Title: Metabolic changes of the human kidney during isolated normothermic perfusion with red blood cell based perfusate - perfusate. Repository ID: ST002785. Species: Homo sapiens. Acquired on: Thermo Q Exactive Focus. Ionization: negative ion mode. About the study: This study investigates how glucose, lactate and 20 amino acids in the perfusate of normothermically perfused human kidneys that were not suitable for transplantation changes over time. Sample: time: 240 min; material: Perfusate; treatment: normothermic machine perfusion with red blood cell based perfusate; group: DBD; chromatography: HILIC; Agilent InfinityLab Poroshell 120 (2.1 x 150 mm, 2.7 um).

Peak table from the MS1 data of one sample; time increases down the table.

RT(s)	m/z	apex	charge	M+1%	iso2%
20	138.910	8.4e4	-	-	-
20	209.129	6.2e4	-	-	-
20	220.178	4.4e4	-	-	-
20	183.097	8.0e4	-	-	-
20	175.124	7.9e4	-	-	-
20	210.125	3.7e4	-	-	-
20	126.017	2.9e4	-	-	-
21	116.963	1.1e5	-	-	-
21	238.912	9.0e4	-	-	-
21	416.815	6.8e4	-	-	-
21	287.081	5.7e4	-	-	-
21	392.761	5.3e4	1	34	-
21	162.934	3.3e4	-	-	-
21	214.081	3.3e4	-	-	-
21	357.864	3.0e4	-	-	-
22	157.006	4.6e4	-	-	-
22	162.931	5.9e4	-	-	-
22	96.986	7.4e4	-	-	-
22	163.008	3.6e4	-	-	-
23	156.921	1.4e5	-	-	-
23	76.970	6.1e4	-	-	-
23	440.721	3.0e4	-	-	-
24	200.911	3.9e4	-	-	-
24	112.001	3.6e4	-	-	-
24	297.828	3.3e4	-	-	-
24	296.828	1.7e5	-	-	-
24	152.035	1.7e5	1	10	-
24	334.797	1.5e5	-	-	-
24	293.836	3.2e4	-	-	-
25	96.986	7.6e4	-	-	-
25	264.944	3.3e4	-	-	-
25	340.795	2.8e5	1	18	-
25	292.836	1.9e5	-	-	-
25	87.045	1.8e5	-	-	-
25	337.796	1.8e5	-	-	-
25	339.796	1.4e5	-	-	-
25	336.795	1.0e5	-	-	-
25	151.043	5.5e4	-	-	-
25	317.889	3.9e4	-	-	-
25	338.795	1.9e5	-	-	-
25	125.900	3.7e4	-	-	-
26	394.867	6.5e4	-	-	-
27	316.890	1.5e5	-	-	-
27	342.798	9.6e4	-	-	-
27	315.893	3.5e4	-	-	-
27	174.887	4.9e4	-	-	-
29	221.874	3.9e4	-	-	-
31	83.033	9.9e4	-	-	-
31	95.980	7.6e4	-	-	-
33	96.986	7.1e4	-	-	-
33	236.870	9.9e4	-	-	-
34	240.871	2.7e5	-	-	-
34	237.871	1.8e5	-	-	-
34	238.870	1.8e5	-	-	-
37	239.871	1.0e5	-	-	-
40	234.872	1.6e5	-	-	-
40	242.873	1.1e5	-	-	-
40	173.957	2.9e4	-	-	-
42	194.856	4.8e4	-	-	-
42	172.958	2.6e5	-	-	-
42	196.853	4.4e4	-	-	-
43	96.986	8.2e4	-	-	-
44	96.977	4.9e4	-	-	-
45	196.903	9.0e4	-	-	-
45	143.915	3.8e4	-	-	-
48	125.900	3.0e4	-	-	-
49	192.911	1.2e5	-	-	-
50	134.080	3.8e4	-	-	-
55	98.967	4.6e4	-	-	-
57	210.088	1.5e5	-	-	-
57	371.055	3.4e4	-	-	-
57	244.897	4.5e4	-	-	-
57	287.081	5.6e4	-	-	-
59	141.924	9.2e4	-	-	-
59	158.956	8.2e4	-	-	-
61	433.140	4.1e4	1	23	-
62	246.950	3.3e4	-	-	-
62	217.878	3.7e4	-	-	-
63	200.020	8.9e4	-	-	-
64	134.973	8.5e4	-	-	-
65	259.028	3.0e4	-	-	-
65	178.963	3.1e4	-	-	-
65	293.179	1.7e5	1	15	-
66	309.174	1.1e5	1	14	-
66	365.073	3.4e4	-	-	-
67	350.125	3.5e4	-	-	-
68	289.075	7.4e4	1	17	-
68	353.200	5.6e4	-	-	-
68	156.912	2.9e4	-	-	-
68	183.005	5.1e4	-	-	-
68	397.226	3.2e4	-	-	-
69	187.007	1.8e5	-	-	-
69	223.097	5.7e4	-	-	-
69	96.986	7.5e4	-	-	-
69	192.078	4.3e4	-	-	-
70	297.153	1.9e5	1	15	-
70	182.009	1.4e5	-	-	-
70	250.145	8.8e4	-	-	-
70	172.991	3.7e4	-	-	-
72	155.874	2.0e5	-	-	-
72	157.872	1.0e5	-	-	-
72	153.992	3.2e4	-	-	-
72	179.918	3.7e4	-	-	-
73	283.110	6.3e4	-	-	-
73	152.939	3.0e4	-	-	-
73	176.983	1.3e5	-	-	-
73	695.310	2.4e5	1	39	8
74	91.022	6.0e4	-	-	-
75	238.077	8.1e4	-	-	-
75	431.087	1.4e5	-	-	-
76	341.179	4.6e4	-	-	-
77	388.155	4.7e4	-	-	-
77	167.044	3.5e4	-	-	-
77	91.022	2.5e5	-	-	-
77	161.935	1.1e5	-	-	-
77	316.074	9.9e4	-	-	-
77	373.099	4.1e4	-	-	-
77	205.160	2.4e5	-	-	-
77	367.212	2.2e5	1	23	-
77	445.084	1.4e5	-	-	-
77	100.985	5.9e4	-	-	-
77	376.073	3.9e4	-	-	-
77	447.082	3.6e4	-	-	-
77	389.093	3.4e4	-	-	-
77	317.071	3.0e4	-	-	-
78	211.134	7.3e4	-	-	-
78	344.037	4.2e4	-	-	-
78	452.072	4.1e4	-	-	-
78	327.163	4.0e4	-	-	-
78	424.379	3.1e4	-	-	-
78	433.102	3.0e4	-	-	-
79	389.076	9.7e4	1	26	-
79	382.332	7.0e4	-	-	-
79	323.104	4.9e4	-	-	-
79	353.199	3.4e4	-	-	-
79	196.025	3.2e4	-	-	-
79	359.047	1.8e5	1	24	13
79	285.065	7.3e4	-	-	-
79	140.986	6.4e4	-	-	-
79	287.081	5.9e4	-	-	-
79	394.333	5.7e4	-	-	-
79	399.322	3.8e4	-	-	-
79	336.327	3.3e4	-	-	-
79	300.080	3.2e4	-	-	-
79	299.080	1.9e5	-	-	-
80	389.290	7.6e4	-	-	-
80	161.097	7.2e4	-	-	-
80	193.854	3.1e4	-	-	-
80	208.098	3.0e4	-	-	-
80	141.011	1.5e5	-	-	-
80	251.092	1.3e5	-	-	-
80	257.939	8.4e4	-	-	-
80	189.861	6.3e4	-	-	-
80	101.981	5.9e4	-	-	-
80	276.000	7.2e4	-	-	-
80	143.008	5.6e4	-	-	-
80	378.053	3.3e4	-	-	-
81	130.957	4.2e4	-	-	-
81	239.139	8.0e4	-	-	-
81	255.081	4.2e4	-	-	-
81	333.228	3.5e4	-	-	-
82	162.056	1.6e5	-	-	-
82	182.988	4.1e4	-	-	-
82	194.046	7.0e4	-	-	-
82	153.103	3.0e4	-	-	-
82	195.139	5.7e4	-	-	-
83	136.040	9.6e4	-	-	-
83	181.992	6.6e4	-	-	-
83	222.077	4.4e4	-	-	-
83	233.093	9.3e4	-	-	-
83	225.069	7.9e4	-	-	-
83	253.098	3.5e4	-	-	-
83	259.936	2.9e4	-	-	-
84	250.054	2.1e5	1	16	-
84	445.199	4.5e4	-	-	-
84	259.137	3.7e4	-	-	-
84	230.997	1.4e5	-	-	-
84	193.087	7.5e4	-	-	-
84	345.145	6.4e4	-	-	-
84	359.295	2.9e4	-	-	-
85	211.046	8.1e4	-	-	-
85	191.858	4.0e4	-	-	-
85	329.248	2.1e5	1	26	-
85	331.264	1.8e5	1	30	-
85	189.067	1.4e5	-	-	-
85	226.061	1.4e5	1	16	-
85	135.045	1.1e5	-	-	-
85	146.025	2.1e5	-	-	-
85	166.015	3.3e4	-	-	-
85	121.944	3.2e4	-	-	-
85	222.108	3.0e4	-	-	-
86	395.389	3.1e4	-	-	-
86	307.264	2.5e5	1	26	-
86	301.060	8.1e4	-	-	-
86	450.093	4.5e4	-	-	-
86	258.921	3.9e4	-	-	-
86	119.061	8.1e4	-	-	-
86	181.036	6.7e4	-	-	-
86	287.044	3.5e4	-	-	-
87	343.265	1.5e5	-	-	-
87	198.954	4.1e4	-	-	-
87	323.019	3.7e4	-	-	-
87	213.964	3.5e4	-	-	-
87	164.091	8.8e4	-	-	-
87	180.078	6.0e4	-	-	-
87	276.931	4.7e4	-	-	-
87	161.097	4.1e4	-	-	-
87	196.910	3.1e4	-	-	-
87	452.072	3.0e4	-	-	-
87	226.181	2.8e5	-	-	-
87	337.311	2.1e5	1	29	-
87	329.269	1.3e5	-	-	-
87	118.927	1.0e5	-	-	-
87	363.251	9.3e4	-	-	-
87	565.520	6.6e4	-	-	-
87	375.220	6.5e4	-	-	-
87	524.111	4.4e4	-	-	-
87	381.173	4.2e4	-	-	-
87	417.321	3.7e4	-	-	-
87	294.184	3.4e4	-	-	-
88	311.295	2.2e5	1	33	-
88	240.064	1.4e5	-	-	-
88	301.217	1.3e5	-	-	-
88	310.283	1.3e5	-	-	-
88	169.834	1.2e5	-	-	-
88	167.836	1.1e5	-	-	-
88	295.264	1.0e5	-	-	-
88	449.061	9.6e4	-	-	-
88	190.051	9.4e4	-	-	-
88	276.000	8.4e4	-	-	-
88	297.279	8.3e4	-	-	-
88	365.342	6.9e4	-	-	-
88	447.296	6.5e4	-	-	-
88	342.271	5.6e4	-	-	-
88	454.051	5.6e4	-	-	-
88	330.918	5.0e4	-	-	-
88	391.073	4.9e4	-	-	-
88	191.108	4.8e4	-	-	-
88	225.069	4.4e4	-	-	-
88	317.224	3.8e4	-	-	-
88	156.012	3.5e4	-	-	-
88	367.246	3.5e4	-	-	-
88	325.238	3.4e4	-	-	-
88	267.232	2.3e5	-	-	-
88	221.104	2.3e5	-	-	-
88	187.007	1.3e5	-	-	-
88	119.947	1.1e5	-	-	-
88	230.013	1.0e5	-	-	-
88	267.054	6.0e4	-	-	-
88	289.075	5.9e4	-	-	-
88	125.061	5.3e4	-	-	-
88	188.071	5.1e4	-	-	-
88	118.005	3.9e4	-	-	-
88	301.238	2.3e5	-	-	-
88	298.046	2.2e5	-	-	-
88	126.905	2.1e5	-	-	-
88	301.022	2.0e5	-	-	-
88	260.023	1.7e5	-	-	-
88	233.154	1.5e5	-	-	-
88	201.067	1.0e5	-	-	-
88	537.488	1.0e5	-	-	-
88	96.986	9.2e4	-	-	-
88	357.937	7.9e4	-	-	-
88	235.120	7.6e4	-	-	-
88	169.050	7.6e4	-	-	-
88	242.038	7.2e4	-	-	-
88	319.152	6.9e4	-	-	-
88	446.085	6.7e4	-	-	-
88	243.036	6.0e4	-	-	-
88	305.175	5.8e4	-	-	-
88	339.326	5.6e4	-	-	-
88	161.072	5.2e4	-	-	-
88	150.002	4.6e4	-	-	-
88	217.062	4.3e4	-	-	-
88	449.311	4.2e4	-	-	-
89	300.025	2.6e5	-	-	-
89	315.057	2.3e5	1	25	61
89	343.284	2.1e5	1	31	57
89	341.269	2.0e5	-	-	-
89	216.880	1.7e5	-	-	-
89	171.056	1.5e5	-	-	-
89	138.019	1.5e5	-	-	-
89	241.144	1.4e5	-	-	-
89	389.076	1.4e5	-	-	-
89	375.024	1.3e5	-	-	-
89	151.040	1.3e5	-	-	-
89	387.097	1.2e5	-	-	-
89	313.118	1.1e5	-	-	-
89	380.032	1.0e5	-	-	-
89	218.876	9.7e4	-	-	-
89	357.013	9.4e4	-	-	-
89	511.473	9.2e4	-	-	-
89	365.267	8.6e4	-	-	-
89	373.063	8.3e4	-	-	-
89	242.055	8.2e4	-	-	-
89	521.082	7.9e4	-	-	-
89	239.023	7.8e4	-	-	-
89	190.087	7.5e4	-	-	-
89	131.061	7.4e4	-	-	-
89	433.012	7.4e4	-	-	-
89	421.281	6.4e4	-	-	-
89	171.831	6.2e4	-	-	-
89	270.399	6.0e4	-	-	-
89	449.043	5.9e4	-	-	-
89	239.201	5.6e4	-	-	-
89	433.066	5.5e4	-	-	-
89	304.212	5.3e4	-	-	-
89	165.837	5.0e4	-	-	-
89	173.082	4.8e4	-	-	-
89	359.083	4.3e4	-	-	-
89	349.352	1.8e5	-	-	-
89	337.236	1.6e5	-	-	-
89	420.418	1.6e5	-	-	-
89	226.007	1.4e5	-	-	-
89	191.046	1.4e5	-	-	-
89	536.626	1.3e5	-	-	-
89	335.367	1.1e5	-	-	-
89	538.642	9.8e4	-	-	-
89	302.984	9.0e4	-	-	-
89	155.071	8.5e4	-	-	-
89	249.186	8.0e4	-	-	-
89	177.067	7.9e4	-	-	-
89	338.999	7.7e4	-	-	-
89	377.003	7.6e4	-	-	-
89	195.139	7.2e4	-	-	-
89	150.009	6.5e4	-	-	-
89	167.107	6.3e4	-	-	-
89	148.040	6.1e4	-	-	-
89	240.132	5.9e4	-	-	-
89	358.992	5.9e4	-	-	-
89	185.082	5.9e4	-	-	-
89	431.032	5.8e4	-	-	-
89	507.030	5.5e4	-	-	-
89	340.997	5.1e4	-	-	-
89	309.171	2.7e5	-	-	-
89	238.342	2.5e5	-	-	-
89	248.080	2.1e5	-	-	-
89	508.743	2.0e5	-	-	-
89	236.105	1.7e5	-	-	-
89	301.005	1.6e5	-	-	-
89	271.228	1.6e5	-	-	-
89	225.185	1.5e5	-	-	-
89	447.133	1.4e5	-	-	-
89	313.238	1.2e5	-	-	-
89	169.087	1.2e5	-	-	-
89	465.359	1.2e5	-	-	-
89	299.369	1.2e5	-	-	-
89	449.363	1.0e5	-	-	-
89	495.406	1.0e5	-	-	-
89	169.123	9.5e4	-	-	-
89	183.139	9.4e4	-	-	-
89	370.060	9.3e4	-	-	-
89	295.227	8.8e4	-	-	-
89	312.379	8.3e4	-	-	-
89	511.400	7.5e4	-	-	-
89	591.462	7.5e4	-	-	-
89	182.009	6.8e4	-	-	-
89	197.154	6.8e4	-	-	-
89	541.456	6.6e4	-	-	-
89	187.097	6.4e4	-	-	-
89	439.343	6.4e4	-	-	-
89	183.102	6.3e4	-	-	-
89	150.056	5.7e4	-	-	-
89	237.149	5.4e4	-	-	-
89	168.050	5.3e4	-	-	-
89	454.179	5.2e4	-	-	-
89	455.183	5.1e4	-	-	-
90	595.493	2.6e5	1	45	-
90	593.478	2.3e5	1	42	-
90	467.374	2.2e5	1	23	-
90	269.211	2.1e5	-	-	-
90	539.431	2.0e5	1	30	-
90	299.259	1.9e5	-	-	-
90	249.113	1.5e5	-	-	-
90	221.154	1.4e5	-	-	-
90	537.415	1.4e5	-	-	-
90	311.223	1.4e5	-	-	-
90	445.332	1.3e5	-	-	-
90	416.156	1.2e5	-	-	-
90	222.315	1.2e5	-	-	-
90	187.134	1.1e5	-	-	-
90	447.348	9.7e4	-	-	-
90	143.071	9.6e4	-	-	-
90	575.467	9.5e4	-	-	-
90	201.149	9.1e4	-	-	-
90	308.060	8.9e4	-	-	-
90	213.149	8.8e4	-	-	-
90	493.389	8.2e4	-	-	-
90	463.342	7.5e4	-	-	-
90	215.165	7.4e4	-	-	-
90	185.118	7.2e4	-	-	-
90	456.187	6.9e4	-	-	-
90	147.066	6.4e4	-	-	-
90	521.421	6.3e4	-	-	-
90	224.165	6.2e4	-	-	-
90	348.104	6.0e4	-	-	-
90	517.389	5.9e4	-	-	-
90	173.118	5.7e4	-	-	-
90	242.176	5.6e4	-	-	-
90	519.406	5.5e4	-	-	-
